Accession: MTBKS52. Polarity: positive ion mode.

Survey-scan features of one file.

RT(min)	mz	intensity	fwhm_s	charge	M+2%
1.99	136.066	2.7e2	4	1	-
2.05	152.062	7.1e1	2	-	-
2.13	334.172	5.1e1	2	-	-
2.17	229.163	8.3e1	3	-	-
2.23	113.970	5.6e1	13	-	-
2.24	141.964	9.7e1	115	-	-
2.48	158.968	5.1e1	36	-	-
2.55	120.083	3.6e2	4	1	-
2.55	167.099	9.3e1	4	-	-
2.71	220.124	2.1e2	3	-	-
2.74	219.139	1.2e2	2	-	-
2.87	233.157	4.6e1	3	-	-
2.88	158.968	5.2e1	17	-	-
2.90	113.969	6.2e1	47	-	-
2.93	474.183	2.0e2	3	-	-
3.05	501.133	9.6e1	4	-	-
3.06	158.967	4.8e1	10	-	-
3.08	113.968	5.5e1	7	-	-
3.13	158.968	5.5e1	8	-	-
3.14	448.202	2.2e2	3	-	-
3.20	188.074	4.4e2	3	1	-
3.36	231.178	9.4e1	3	-	-
3.44	113.969	6.1e1	53	-	-
3.50	611.164	5.4e1	3	-	-
3.59	113.967	5.1e1	7	-	-
3.59	563.140	1.0e2	3	-	-
3.60	581.152	4.5e3	3	1	-
3.60	1161.306	1.4e2	2	1	22
3.60	613.146	1.1e2	3	-	-
3.60	1214.217	4.9e1	2	-	-
3.61	580.155	9.2e1	3	-	-
3.61	579.143	5.4e1	3	-	-
3.65	177.057	5.4e1	4	-	-
3.70	401.174	6.3e1	4	-	-
3.71	158.968	5.2e1	25	-	-
3.79	1214.214	8.9e1	6	1	-
3.79	603.143	6.0e1	5	-	-
3.80	581.147	5.9e3	6	-	-
3.80	582.161	2.1e3	6	1	-
3.80	580.155	1.7e2	6	-	-
3.80	1161.306	1.4e2	5	1	-
3.80	579.146	1.1e2	6	-	-
3.80	563.143	1.1e2	5	-	-
3.80	1741.455	7.1e1	4	1	-
3.80	607.619	7.0e1	4	1	-
3.80	608.111	6.1e1	5	2	-
3.81	613.151	1.5e2	6	1	-
3.81	597.161	6.4e1	4	-	-
3.81	406.173	5.3e1	7	-	-
3.85	406.179	6.1e1	5	-	-
3.85	408.181	4.8e1	3	-	-
3.86	634.076	5.4e1	6	-	-
3.87	245.193	9.1e1	3	-	-
3.88	565.158	3.5e3	3	1	-
3.92	611.162	5.1e3	4	-	-
3.92	612.173	1.6e3	3	1	5
3.92	610.161	1.2e2	4	-	-
3.92	664.090	1.1e2	3	1	-
3.92	209.160	4.8e1	4	-	-
3.93	643.156	9.4e1	4	-	-
3.98	581.161	9.7e1	5	-	-
4.00	595.176	4.7e2	3	1	11
4.00	337.061	1.8e2	3	1	-
4.02	158.968	5.2e1	6	-	-
4.03	652.816	4.9e1	2	-	-
4.04	618.074	6.6e1	3	-	-
4.06	566.165	2.2e3	4	1	5
4.06	547.155	1.8e2	3	1	-
4.06	245.195	1.1e2	3	-	-
4.06	1130.325	5.7e1	3	-	-
4.06	592.116	5.1e1	3	-	-
4.08	956.136	8.6e1	4	-	-
4.08	957.151	7.0e1	5	1	-
4.08	340.082	4.4e2	3	1	-
4.08	437.995	1.0e2	4	-	-
4.08	787.239	7.6e1	3	-	-
4.08	731.060	6.4e1	3	-	-
4.08	434.025	6.1e1	5	-	-
4.08	727.213	6.0e1	3	-	-
4.11	448.107	8.7e1	3	-	-
4.12	450.121	4.5e2	3	1	-
4.14	773.198	1.1e2	3	1	-
4.15	567.171	3.3e2	4	1	-
4.15	619.082	5.3e1	4	-	-
4.15	618.082	4.8e1	4	-	-
4.16	547.156	1.2e2	5	-	-
4.23	158.967	4.9e1	16	-	-
4.26	236.190	2.7e2	3	-	-
4.26	113.968	5.6e1	27	-	-
4.28	596.178	2.7e3	3	1	6
4.28	433.120	2.7e2	3	-	-
4.28	648.085	1.8e2	4	-	-
4.28	649.096	1.7e2	3	-	-
4.28	1242.258	1.1e2	3	1	59
4.34	480.232	2.6e2	4	1	-
4.35	579.184	1.1e2	4	-	-
4.38	757.208	2.7e2	3	1	-
4.38	565.165	1.4e2	4	1	-
4.39	179.077	8.2e1	4	-	-
4.41	626.189	4.1e3	4	1	-
4.41	787.218	1.2e3	4	1	13
4.41	1302.271	1.5e2	3	1	-
4.41	1249.349	8.5e1	2	-	-
4.41	647.173	6.8e1	4	-	-
4.42	463.134	2.3e2	4	-	-
4.42	482.247	2.1e2	3	-	-
4.42	678.102	2.1e2	4	-	-
4.43	679.106	1.6e2	4	1	-
4.44	535.153	2.3e2	3	-	-
4.46	480.232	2.6e2	3	-	-
4.47	579.175	1.1e2	3	1	-
4.50	801.236	7.8e1	3	-	-
4.50	158.966	5.9e1	4	-	-
4.52	683.152	4.3e2	3	1	-
4.52	653.148	6.2e1	4	-	-
4.53	595.177	2.6e2	4	1	-
4.56	433.121	2.9e2	3	1	-
4.57	113.969	6.7e1	26	-	-
4.57	609.190	6.6e1	3	1	-
4.58	757.211	1.6e2	3	-	-
4.58	579.185	1.0e2	11	-	-
4.59	787.218	5.2e2	3	1	14
4.62	581.161	6.7e1	4	-	-
4.63	347.176	4.7e1	3	-	-
4.63	158.967	6.2e1	29	-	-
4.64	504.199	4.9e1	3	-	-
4.65	503.202	1.5e2	3	-	-
4.65	520.204	5.2e1	4	-	-
4.66	593.161	5.8e1	3	-	-
4.68	147.047	5.4e1	2	-	-
4.71	463.130	1.0e3	3	1	7
4.73	449.114	1.0e3	4	1	-
4.74	448.114	6.0e1	4	-	-
4.74	339.082	8.7e1	3	-	-
4.76	479.131	2.4e2	3	1	-
4.76	321.072	1.0e2	4	1	-
4.84	855.152	1.2e2	4	1	-
4.84	854.146	1.1e2	3	-	-
4.85	802.238	3.8e3	4	1	7
4.85	823.218	7.2e1	4	-	-
4.85	833.232	5.2e1	3	-	-
4.85	678.101	4.7e1	3	-	-
4.85	741.211	3.8e2	5	1	-
4.85	1601.470	4.7e1	3	-	-
4.86	177.060	7.1e1	4	-	-
4.86	800.220	5.4e1	5	-	-
4.87	771.222	5.5e3	4	1	10
4.87	774.226	1.3e2	4	-	-
4.88	825.139	6.5e1	4	1	44
5.02	141.965	1.0e2	60	-	-
5.03	639.200	1.1e3	3	1	8
5.06	609.193	4.0e2	3	-	-
5.06	610.188	1.3e2	5	-	-
5.09	577.165	2.2e2	3	1	-
5.11	317.038	1.1e2	4	-	-
5.12	741.210	4.6e1	3	-	-
5.12	595.176	1.6e2	4	1	-
5.13	569.195	5.7e1	3	1	-
5.15	801.234	1.9e2	4	1	-
5.16	771.224	1.5e2	4	-	-
5.17	639.201	5.6e1	3	1	-
5.19	433.124	1.4e2	4	-	-
5.22	158.967	6.4e1	13	1	-
5.23	353.096	1.7e2	7	-	-
5.24	861.215	5.3e1	3	-	-
5.26	859.206	2.9e2	3	-	-
5.26	860.199	1.2e2	4	-	-
5.28	1039.182	8.5e1	4	-	-
5.28	588.086	7.8e1	4	-	-
5.28	592.066	6.6e1	6	-	-
5.29	493.132	3.8e3	4	-	-
5.29	985.275	8.6e2	3	1	18
5.29	492.135	1.0e2	4	-	-
5.30	494.143	1.1e3	5	1	-
5.31	955.256	1.3e2	4	-	-
5.32	463.131	1.0e3	4	-	-
5.32	214.186	2.7e2	4	-	-
5.32	465.145	6.8e1	4	-	-
5.34	191.148	7.1e1	4	-	-
5.36	158.969	6.9e1	19	-	-
5.50	832.244	5.8e1	4	-	-
5.52	493.147	1.6e2	4	1	-
5.52	719.231	1.3e2	4	1	-
5.53	689.219	3.4e2	3	-	-
5.56	801.235	7.4e1	5	-	-
5.67	801.242	1.2e2	4	1	-
5.71	689.218	3.8e2	4	1	-
5.73	771.231	6.8e1	5	-	-
6.10	128.958	4.7e1	5	-	-
6.11	113.969	7.9e1	177	-	-
6.13	689.219	4.8e1	8	-	-
6.21	158.968	8.0e1	76	-	-
6.78	128.958	4.8e1	10	-	-
6.84	155.005	4.8e1	12	-	-
7.04	331.090	4.2e2	7	1	-
7.08	527.167	1.4e2	8	-	-
7.11	301.083	4.9e1	5	-	-
7.12	351.226	1.8e2	4	1	-
7.12	713.381	6.7e1	4	-	-
7.12	266.074	5.9e1	6	-	-
7.13	275.207	4.8e2	5	-	-
7.13	293.221	3.0e2	5	-	-
7.13	710.378	2.2e2	3	1	19
7.13	364.144	1.7e2	5	-	-
7.13	351.220	1.6e2	5	-	-
7.13	383.160	8.8e1	6	1	56
7.13	385.167	5.2e1	5	-	-
7.25	128.959	4.7e1	7	-	-
7.26	527.168	8.9e1	5	-	-
7.37	128.957	5.5e1	27	-	-
7.42	141.965	1.3e2	202	-	-
7.48	165.135	5.8e1	5	-	-
7.54	295.236	2.5e2	5	1	-
7.54	714.415	1.8e2	2	1	-
7.54	195.144	1.7e2	5	-	-
7.54	277.225	1.4e2	6	1	-
7.54	717.417	5.1e1	4	-	-
7.55	385.177	6.7e1	8	-	-
7.55	366.157	6.7e1	5	-	-
7.55	149.139	5.7e1	5	-	-
7.56	307.097	7.8e1	6	-	-
7.56	266.071	7.6e1	7	-	-
7.64	279.101	6.7e1	4	-	-
7.64	179.148	1.9e2	6	-	-
7.64	482.248	6.9e1	3	-	-
7.65	161.137	1.6e2	4	1	-
7.65	269.093	6.1e1	3	-	-
7.87	128.958	4.7e1	10	-	-
7.89	549.318	8.2e1	8	1	-
7.91	158.968	8.7e1	65	-	-
8.07	158.968	7.8e1	38	-	-
8.19	128.957	4.8e1	23	-	-
8.32	112.020	4.9e1	31	-	-
8.49	113.970	7.6e1	50	-	-
8.50	130.973	4.9e1	43	-	-
8.64	128.956	4.9e1	13	-	-
8.68	112.020	5.0e1	27	-	-
8.71	158.970	7.8e1	6	1	-
8.76	158.968	7.6e1	39	-	-
8.81	128.957	4.8e1	14	-	-
9.01	387.190	3.7e2	19	1	-
9.02	418.235	1.0e2	20	1	-
9.02	105.074	5.4e1	13	-	-
9.03	432.250	1.1e2	20	-	-
9.03	418.233	1.1e2	7	1	-
9.04	409.178	6.3e1	10	-	-
9.36	112.020	5.2e1	33	-	-
9.43	141.962	9.0e1	6	-	-
9.48	113.969	7.0e1	85	-	-
9.48	128.960	4.9e1	13	-	-
9.50	158.969	7.2e1	39	-	-
9.54	158.965	6.5e1	4	-	-
9.56	141.965	1.2e2	66	-	-
9.89	158.966	5.8e1	9	-	-
9.97	141.965	1.1e2	59	-	-
10.05	158.968	5.5e1	28	-	-
10.18	730.295	5.5e1	10	-	-
10.19	694.422	7.2e1	6	-	-
10.19	730.307	6.8e1	4	-	-
10.19	699.364	5.7e1	13	1	-
10.22	497.321	6.0e1	11	-	-
10.23	659.374	5.7e1	15	-	-
10.28	476.285	6.6e1	12	-	-
10.36	519.339	7.5e1	12	-	-
10.46	694.411	9.8e1	7	1	-
10.46	335.270	5.6e1	7	-	-
10.46	261.228	4.9e1	4	-	-
10.47	353.280	2.0e2	10	1	-
10.48	699.366	8.0e1	8	-	-
10.49	367.159	4.8e1	9	2	-
10.52	158.967	4.9e1	12	-	-
10.54	476.287	9.9e1	5	-	-
10.60	518.335	2.9e2	11	-	-
10.65	519.336	8.2e1	10	-	-
10.65	353.275	6.2e1	4	-	-
10.66	113.970	5.8e1	13	-	-
10.76	353.278	7.0e1	6	-	-
10.86	277.225	1.5e2	22	-	-
10.87	158.969	5.2e1	2	-	-
10.93	141.965	8.5e1	15	-	-
10.95	113.969	5.5e1	22	-	-
10.99	333.253	1.2e2	17	1	-
11.03	158.967	5.0e1	15	-	-
11.09	141.966	9.8e1	10	-	-
11.22	522.304	7.9e1	6	-	-
11.30	487.259	6.5e1	11	-	-
11.32	335.270	8.6e1	4	1	-
11.35	335.266	7.7e1	12	1	-
11.35	113.969	5.0e1	23	-	-
11.38	478.303	2.5e2	9	1	-
11.38	579.295	5.4e1	16	-	-
11.41	141.968	8.2e1	8	1	-
11.42	520.348	7.2e2	8	1	-
11.44	579.290	5.5e1	7	1	-
11.46	141.962	6.7e1	3	-	-
11.51	353.279	9.7e1	10	-	-
11.51	141.967	8.6e1	11	-	-
11.51	335.271	6.2e1	9	-	-
11.60	335.262	5.2e1	5	-	-
11.69	279.237	5.2e1	4	-	-
11.77	141.963	7.6e1	7	-	-
11.85	113.968	5.0e1	30	-	-
11.93	484.395	4.9e1	9	-	-
11.95	445.325	5.2e1	10	-	-
11.95	379.318	4.8e1	7	-	-
11.96	440.372	5.0e1	8	-	-
11.97	357.266	6.4e1	5	-	-
11.97	410.360	4.7e1	5	-	-
11.97	401.300	8.9e1	17	1	-
11.97	139.996	5.4e1	15	-	-
12.02	454.304	6.5e1	7	-	-
12.08	496.348	2.3e2	11	1	-
12.13	335.287	5.9e1	8	-	-
12.13	522.364	6.4e1	9	-	-
12.20	139.995	5.2e1	11	-	-
12.24	496.355	1.2e2	7	-	-
12.42	522.362	5.7e1	4	-	-
12.46	141.967	7.7e1	33	-	-
12.73	184.993	4.7e1	8	1	-
12.95	141.963	6.2e1	8	-	-
12.95	143.967	4.8e1	12	-	-
12.95	184.992	5.0e1	11	-	-
12.97	111.525	4.8e1	18	-	-
13.00	337.286	4.8e1	8	-	-
13.16	141.962	5.1e1	10	-	-
13.24	139.994	6.5e1	23	-	-
13.28	143.966	5.2e1	19	-	-
13.28	141.967	4.7e1	5	-	-
13.31	312.272	4.7e1	10	-	-
13.32	447.263	7.0e1	8	-	-
13.32	184.991	6.3e1	25	-	-
13.33	465.273	8.9e1	9	-	-
13.35	539.198	5.3e1	13	1	-
13.37	311.267	2.3e2	15	-	-
13.44	465.271	7.2e1	19	-	-
13.45	139.993	7.2e1	7	-	-
13.49	141.967	4.7e1	5	-	-
13.51	447.262	6.0e1	10	-	-
13.62	139.993	6.6e1	8	-	-
13.66	311.265	1.7e2	15	-	-
13.72	141.968	5.2e1	4	-	-
13.83	184.991	6.7e1	37	-	-
13.83	143.968	5.8e1	12	-	-
13.99	143.966	6.0e1	9	-	-
14.02	141.000	4.7e1	17	-	-
14.11	465.270	9.2e1	3	-	-
14.16	447.265	8.7e1	4	-	-
14.19	243.893	4.9e1	8	-	-
14.21	465.273	1.2e2	9	-	-
14.23	111.524	6.0e1	78	-	-
14.27	447.261	1.1e2	15	-	-
14.31	139.994	9.8e1	44	-	-
14.31	465.268	8.9e1	10	-	-
14.33	243.894	5.5e1	4	-	-
14.35	182.972	4.9e1	37	-	-
14.41	243.890	5.1e1	4	-	-
14.44	184.991	6.8e1	20	-	-
14.46	313.283	9.9e1	26	-	-
14.46	143.963	4.9e1	4	-	-
14.47	447.264	7.9e1	17	-	-
14.58	465.269	7.4e1	20	-	-
14.66	638.319	5.4e1	4	-	-
14.71	447.258	5.9e1	6	-	-
14.81	184.993	8.8e1	6	-	-
14.83	313.280	6.5e1	5	-	-
14.98	313.285	6.3e1	5	-	-
14.98	184.992	9.4e1	9	-	-
14.98	245.891	4.8e1	3	-	-
15.02	223.994	4.7e1	14	-	-
15.05	186.987	4.9e1	22	-	-
15.08	115.970	5.7e1	35	-	-
15.09	144.987	4.9e1	6	-	-
15.11	112.019	4.1e2	52	-	-
15.11	182.970	8.3e1	37	-	-
15.12	184.992	1.1e2	43	-	-
15.12	140.999	7.8e1	22	-	-
15.14	113.020	9.1e1	37	-	-
15.14	112.522	8.4e1	46	-	-
15.16	243.893	1.1e2	26	-	-
15.16	145.964	5.5e1	11	-	-
15.18	100.512	2.1e2	47	-	-
15.20	139.993	1.7e2	55	-	-
15.21	111.020	7.8e2	61	-	-
15.25	243.895	9.6e1	3	-	-
15.25	100.015	6.4e1	43	-	-
15.25	223.996	5.8e1	14	-	-
15.27	245.894	4.8e1	5	1	-
15.28	111.525	1.4e2	49	-	-
15.29	143.966	1.1e2	56	-	-
15.30	144.989	5.7e1	16	-	-
15.30	224.000	5.0e1	4	-	-
15.31	243.891	1.0e2	3	-	-
15.32	182.973	6.8e1	7	-	-
15.32	245.889	4.7e1	19	-	-
15.36	243.895	8.6e1	3	-	-
15.36	223.995	5.3e1	7	-	-
15.37	186.988	4.7e1	15	-	-
15.42	538.540	5.3e1	4	-	-
15.43	550.543	5.1e1	3	-	-
15.45	243.894	8.4e1	6	-	-
